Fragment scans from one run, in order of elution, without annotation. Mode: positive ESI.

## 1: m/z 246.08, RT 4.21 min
56.9655 <1000> 65.0487 <271> 197.0120 <255> 212.8790 <154> 223.9184 <139> 228.0764 <136> 179.0010 <131> 65.0451 <123> 185.9646 <110> 235.8974 <105> 117.9593 <98> 201.1274 <98> 223.0074 <91> 178.9786 <90>

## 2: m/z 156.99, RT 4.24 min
115.9642 <1000> 125.0026 <900> 106.9922 <817> 74.9381 <302> 97.0079 <291> 133.9746 <184> 78.9975 <154> 92.9485 <103> 126.9555 <43>

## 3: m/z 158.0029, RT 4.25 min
106.9922 <1000> 125.0026 <948> 97.0079 <294> 115.9642 <202> 78.9975 <197> 128.9508 <192> 55.9351 <154> 117.9597 <92> 135.9454 <90> 74.9381 <68> 146.9611 <53> 102.0917 <45>

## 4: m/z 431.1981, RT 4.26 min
220.0869 <1000> 431.1978 <757> 313.1443 <502> 237.1134 <219> 195.0912 <102> 221.0901 <71> 314.1480 <68>

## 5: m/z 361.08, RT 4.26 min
345.0558 <1000> 329.0612 <563> 346.0581 <323> 361.0819 <250> 330.0321 <206> 314.0374 <169> 330.0648 <141> 344.0499 <127> 300.0586 <78> 331.0352 <62> 328.0565 <58> 286.0421 <54> 301.0642 <52> 327.0452 <49>

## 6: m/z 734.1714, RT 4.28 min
359.0760 <1000> 328.0602 <87> 344.0509 <73> 115.8657 <58>

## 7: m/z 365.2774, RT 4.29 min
307.2720 <1000> 240.2321 <923> 126.0526 <881> 262.2135 <383> 64.8966 <192> 143.0861 <52> 308.2754 <48> 133.1015 <44> 135.0808 <41>

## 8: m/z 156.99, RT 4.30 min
125.0027 <1000> 115.9643 <987> 106.9923 <839> 74.9381 <318> 97.0080 <310> 133.9747 <180> 78.9976 <162> 92.9485 <97> 126.9556 <54> 110.0714 <41>

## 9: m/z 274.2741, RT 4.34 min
274.2737 <1000> 133.1011 <156> 105.0698 <154> 119.0857 <150> 79.0217 <138> 88.0761 <114> 256.2635 <103> 147.1168 <92> 106.0867 <80> 145.1013 <79> 67.0547 <73> 131.0854 <69> 151.9589 <65> 91.0546 <65>

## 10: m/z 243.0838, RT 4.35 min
226.0807 <1000> 243.0833 <239> 227.0839 <109> 211.0570 <54>

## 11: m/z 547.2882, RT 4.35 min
547.2861 <1000> 311.1100 <250> 447.2334 <99> 452.3475 <68> 274.7365 <63> 324.2022 <58> 259.3264 <57> 258.1468 <55> 195.0983 <50> 219.1724 <50>

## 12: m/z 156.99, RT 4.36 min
115.9642 <1000> 125.0026 <943> 106.9922 <855> 74.9381 <301> 97.0079 <281> 133.9746 <172> 78.9975 <148> 92.9485 <104>

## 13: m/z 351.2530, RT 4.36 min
147.1166 <1000> 259.2056 <887> 133.1012 <818> 93.0703 <673> 119.0856 <671> 161.1322 <667> 81.0703 <607> 135.1167 <585> 121.1012 <561> 105.0699 <490> 107.0860 <489> 95.0859 <427> 79.0546 <407> 67.0548 <344>

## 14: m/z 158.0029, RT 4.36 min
106.9922 <1000> 125.0026 <933> 97.0079 <301> 78.9975 <212> 115.9642 <201> 128.9507 <175> 55.9351 <139> 135.9453 <85> 117.9596 <85> 74.9380 <75> 146.9611 <48>

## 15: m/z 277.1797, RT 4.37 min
235.1689 <1000> 277.1794 <263> 57.0705 <119> 179.1066 <100> 236.1720 <76>

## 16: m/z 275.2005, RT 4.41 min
173.1324 <1000> 235.1691 <938> 159.1167 <718> 133.1010 <675> 119.0856 <657> 121.1013 <524> 107.0858 <524> 131.0858 <479> 147.1167 <454> 145.1011 <443> 157.1013 <434> 275.2008 <406> 135.0802 <403> 105.0702 <390>

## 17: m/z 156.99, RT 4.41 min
115.9642 <1000> 125.0026 <792> 106.9922 <688> 74.9380 <315> 97.0079 <246> 133.9746 <178> 78.9975 <138> 92.9485 <103>

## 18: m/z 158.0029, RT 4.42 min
106.9922 <1000> 125.0025 <998> 97.0079 <319> 78.9975 <201> 115.9642 <196> 128.9507 <169> 55.9351 <155> 117.9596 <97> 135.9452 <90> 74.9380 <74> 146.9611 <51> 102.0916 <41>

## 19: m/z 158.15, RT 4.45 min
125.0026 <1000> 106.9922 <905> 97.0079 <322> 128.9507 <195> 55.9351 <168> 78.9975 <167> 117.9596 <114> 135.9452 <102> 158.1538 <89> 146.9613 <56>

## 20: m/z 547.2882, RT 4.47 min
547.2863 <1000> 311.1098 <408> 447.2340 <373> 161.1324 <61> 448.2417 <48> 211.0570 <47> 242.1789 <42> 293.0958 <41> 186.2362 <38> 191.9043 <38> 57.9580 <37> 251.1349 <37>

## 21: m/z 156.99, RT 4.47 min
115.9642 <1000> 125.0026 <878> 106.9922 <783> 74.9381 <322> 97.0079 <284> 133.9746 <188> 78.9975 <156> 92.9484 <102> 126.9554 <45>

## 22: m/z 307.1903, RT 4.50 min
111.0443 <1000> 83.0496 <784> 81.0704 <195> 57.0341 <195> 95.0859 <187> 147.0811 <146> 67.0548 <141> 119.0860 <122> 135.1174 <114> 79.0547 <86> 135.0806 <77> 91.0546 <75> 55.0549 <68> 133.1018 <63>

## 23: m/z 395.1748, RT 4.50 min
98.0967 <1000> 311.1167 <473> 182.1537 <162>

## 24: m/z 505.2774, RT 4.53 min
505.2774 <1000> 269.0996 <155> 277.1769 <114> 259.1666 <53> 487.2662 <48> 278.1824 <34> 239.0005 <28> 121.1016 <26> 157.1795 <26>

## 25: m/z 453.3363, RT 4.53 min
201.1642 <1000> 189.1637 <854> 119.0856 <826> 159.1169 <701> 95.0859 <693> 121.1013 <658> 133.1012 <646> 107.0858 <644> 187.1482 <625> 145.1008 <484> 173.1321 <462> 215.1795 <460> 175.1481 <458> 123.1170 <362>

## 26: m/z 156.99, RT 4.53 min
115.9643 <1000> 125.0026 <811> 106.9923 <708> 74.9381 <326> 97.0080 <243> 133.9747 <186> 78.9976 <139> 92.9485 <97>

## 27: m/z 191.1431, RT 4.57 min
191.1429 <1000> 121.1013 <828> 107.0858 <827> 109.1014 <714> 173.1326 <691> 133.1013 <598> 131.0855 <561> 105.9633 <560> 71.0497 <431> 163.0277 <426> 135.0803 <342> 145.1012 <334> 105.0701 <329> 147.1169 <294>

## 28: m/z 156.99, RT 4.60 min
115.9642 <1000> 125.0025 <747> 106.9922 <664> 74.9380 <303> 97.0079 <221> 133.9745 <170> 78.9975 <126> 92.9484 <98>

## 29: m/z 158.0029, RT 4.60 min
125.0025 <1000> 106.9922 <990> 97.0079 <320> 115.9642 <232> 78.9975 <197> 128.9507 <151> 55.9351 <127> 117.9596 <109> 74.9380 <90> 135.9452 <74> 146.9612 <42> 102.0916 <41>

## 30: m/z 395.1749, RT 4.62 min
98.0968 <1000> 311.1167 <482> 182.1537 <148>

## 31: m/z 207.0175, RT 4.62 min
115.9642 <1000> 184.9690 <593> 133.9749 <221> 174.9848 <147>

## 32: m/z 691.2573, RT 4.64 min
691.2576 <1000> 488.5669 <28> 532.1306 <24> 603.2100 <23> 418.1404 <23> 333.3967 <22> 68.0391 <18>

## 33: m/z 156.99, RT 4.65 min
115.9642 <1000> 125.0026 <709> 106.9922 <625> 74.9381 <328> 97.0079 <229> 133.9747 <177> 78.9975 <124> 92.9485 <107>

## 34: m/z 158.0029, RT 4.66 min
125.0026 <1000> 106.9922 <986> 97.0079 <324> 115.9642 <247> 78.9975 <201> 128.9508 <146> 55.9351 <127> 117.9596 <112> 74.9381 <87> 135.9453 <77> 146.9614 <44>

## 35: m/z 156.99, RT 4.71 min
115.9642 <1000> 125.0025 <670> 106.9922 <631> 74.9380 <296> 97.0079 <218> 133.9746 <174> 78.9975 <107> 92.9484 <101>

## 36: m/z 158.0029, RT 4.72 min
125.0025 <1000> 106.9921 <945> 97.0079 <315> 115.9642 <251> 78.9975 <187> 128.9507 <148> 117.9596 <118> 55.9351 <113> 74.9380 <91> 135.9452 <68> 133.9745 <45> 76.9334 <42> 146.9611 <41> 102.0916 <41>

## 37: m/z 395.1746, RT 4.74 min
98.0967 <1000> 311.1166 <458> 182.1535 <130>

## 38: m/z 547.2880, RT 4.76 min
547.2875 <1000> 447.2354 <268> 529.2767 <264> 277.1770 <180> 63.9227 <149> 311.1100 <92> 429.2266 <77> 403.2098 <69> 259.1681 <57> 530.2770 <56> 448.2401 <37> 487.2656 <33> 159.1163 <17> 81.0315 <17>

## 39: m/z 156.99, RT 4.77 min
115.9642 <1000> 125.0025 <632> 106.9922 <571> 74.9381 <301> 97.0079 <200> 133.9746 <175> 78.9975 <113> 92.9484 <96>

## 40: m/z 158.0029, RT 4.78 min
125.0026 <1000> 106.9922 <972> 97.0079 <317> 115.9643 <242> 78.9975 <201> 128.9508 <137> 55.9351 <116> 117.9597 <112> 74.9381 <99> 135.9453 <70> 102.0917 <40>

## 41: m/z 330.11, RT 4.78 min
314.0782 <1000> 315.0814 <331> 330.1050 <198>

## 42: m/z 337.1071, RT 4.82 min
131.0492 <1000> 161.0596 <710> 135.0441 <517> 289.0857 <388> 261.0906 <333> 319.0959 <143> 337.1075 <112> 176.0469 <91> 231.0804 <84> 177.0548 <78> 259.0751 <65> 147.0439 <64> 132.0527 <48> 163.0388 <44>

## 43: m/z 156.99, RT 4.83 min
115.9643 <1000> 125.0027 <680> 106.9923 <620> 74.9381 <317> 97.0080 <221> 133.9747 <175> 78.9975 <135> 92.9485 <99>

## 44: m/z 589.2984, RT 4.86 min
353.1203 <1000> 589.2998 <497> 83.0496 <153> 293.1002 <127> 201.1637 <115> 354.1232 <110> 253.0677 <45>

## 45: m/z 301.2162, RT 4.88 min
301.2160 <1000> 215.1429 <753> 109.1012 <310> 197.1323 <294> 159.0803 <271> 121.1013 <249> 283.2054 <224> 175.1116 <203> 107.0856 <186> 173.0956 <101> 189.1269 <98> 95.0856 <90> 133.1010 <86> 173.1323 <83>

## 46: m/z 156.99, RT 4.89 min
115.9642 <1000> 125.0026 <642> 106.9922 <577> 74.9380 <315> 97.0079 <199> 133.9745 <172> 78.9975 <107> 92.9484 <99>

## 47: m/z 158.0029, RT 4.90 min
125.0026 <1000> 106.9922 <911> 97.0079 <312> 115.9642 <268> 78.9975 <172> 117.9596 <122> 128.9508 <121> 74.9380 <104> 55.9351 <95> 135.9453 <64> 133.9746 <47> 102.0916 <43> 76.9334 <41>

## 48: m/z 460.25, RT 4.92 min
460.2498 <1000> 181.0581 <768> 119.0857 <504> 182.0610 <121> 135.0800 <71> 81.0042 <31>

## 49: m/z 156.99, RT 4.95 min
115.9642 <1000> 125.0025 <613> 106.9922 <539> 74.9380 <310> 97.0079 <193> 133.9745 <186> 78.9975 <99> 92.9484 <92>

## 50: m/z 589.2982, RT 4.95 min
353.1202 <1000> 589.2997 <322> 293.0995 <121> 83.0494 <99> 354.1230 <77> 253.0671 <46>

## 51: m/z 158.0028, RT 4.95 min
125.0025 <1000> 106.9921 <902> 97.0079 <313> 115.9642 <304> 78.9975 <170> 117.9596 <148> 128.9507 <120> 74.9380 <107> 55.9351 <95> 135.9452 <60> 133.9746 <53> 76.9334 <46> 102.0916 <42>

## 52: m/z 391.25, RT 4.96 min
149.0231 <1000> 71.0860 <133> 57.0705 <114> 391.2455 <108>

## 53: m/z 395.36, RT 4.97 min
98.0968 <1000> 197.2011 <806> 311.1169 <519> 377.3522 <382> 395.3625 <273> 182.1540 <165> 198.2045 <53> 180.1746 <47> 198.1851 <43> 378.3543 <41> 312.1210 <40>

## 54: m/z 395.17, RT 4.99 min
98.0967 <1000> 311.1169 <558> 197.2010 <443> 377.3532 <167> 182.1541 <160> 65.0410 <57>

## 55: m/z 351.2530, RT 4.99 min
133.1011 <1000> 259.2054 <987> 147.1167 <919> 93.0702 <753> 119.0856 <745> 107.0857 <668> 81.0704 <598> 121.1013 <591> 135.1167 <583> 95.0858 <561> 105.0700 <529> 161.1323 <528> 67.0548 <452> 79.0547 <451>

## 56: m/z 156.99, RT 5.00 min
115.9642 <1000> 125.0025 <556> 106.9922 <486> 74.9380 <325> 133.9745 <176> 97.0079 <174> 92.9484 <94> 78.9975 <93>

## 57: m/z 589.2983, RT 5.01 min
353.1201 <1000> 589.2979 <475> 65.0846 <235> 293.0980 <208> 253.0681 <79> 83.0496 <72> 159.1166 <52> 287.9708 <42> 398.9815 <41>

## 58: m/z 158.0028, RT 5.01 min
125.0026 <1000> 106.9923 <936> 97.0080 <321> 115.9643 <286> 78.9975 <188> 117.9597 <151> 128.9508 <117> 74.9381 <104> 55.9351 <95> 135.9453 <57> 133.9747 <49> 76.9335 <46> 102.0917 <45>

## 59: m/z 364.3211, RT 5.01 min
91.0546 <1000> 256.2632 <519> 272.2582 <326> 364.3207 <269> 242.2476 <132> 88.0761 <85> 118.0863 <56> 102.0917 <44>

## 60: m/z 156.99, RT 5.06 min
115.9643 <1000> 125.0026 <541> 106.9922 <468> 74.9381 <316> 133.9747 <170> 97.0080 <167> 92.9485 <95> 78.9975 <90>

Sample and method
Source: Euphorbiaceae
MS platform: Q-Exactive Plus
Preparation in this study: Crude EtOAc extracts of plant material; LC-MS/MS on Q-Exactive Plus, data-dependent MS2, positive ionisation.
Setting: New Caledonia
Extract: ethyl acetate
Material: plant crude extract
Method: Q-Exactive Plus, ddMS2, positive mode
Study: New Caledonian Euphorbiaceae part2
